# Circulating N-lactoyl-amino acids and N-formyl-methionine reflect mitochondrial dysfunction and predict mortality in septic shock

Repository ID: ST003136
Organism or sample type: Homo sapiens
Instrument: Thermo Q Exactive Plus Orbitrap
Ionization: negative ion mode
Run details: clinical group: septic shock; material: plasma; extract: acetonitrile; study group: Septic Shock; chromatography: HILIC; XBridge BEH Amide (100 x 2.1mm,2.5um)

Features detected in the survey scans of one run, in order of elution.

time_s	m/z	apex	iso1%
199	212.839	2.7e5	-
199	172.098	2.6e5	-
199	112.012	2.4e5	-
199	74.001	2.4e5	-
199	146.061	2.4e5	-
199	190.055	2.3e5	-
199	488.193	2.3e5	-
199	313.119	2.2e5	-
199	216.124	2.1e5	-
199	253.145	2.1e5	-
199	275.036	2.0e5	-
199	288.049	2.0e5	-
199	285.065	2.0e5	-
199	265.060	2.0e5	-
199	303.111	1.9e5	-
199	505.118	1.7e5	-
199	326.759	1.7e5	-
199	538.775	1.7e5	-
199	247.155	1.6e5	-
199	292.071	1.6e5	-
199	552.133	1.5e5	-
199	168.858	1.5e5	-
199	293.127	1.5e5	-
199	130.957	1.4e5	-
199	293.176	1.4e5	-
199	349.150	1.4e5	-
199	224.069	1.3e5	-
199	140.047	1.3e5	-
199	407.193	1.2e5	-
199	282.778	1.1e5	-
199	516.156	1.1e5	-
199	328.756	1.0e5	-
199	300.067	9.7e4	-
199	310.141	9.2e4	-
199	272.795	8.9e4	-
199	324.762	8.3e4	-
199	294.129	7.6e4	-
199	301.052	7.0e4	-
200	121.029	1.4e6	8
200	414.096	1.2e6	25
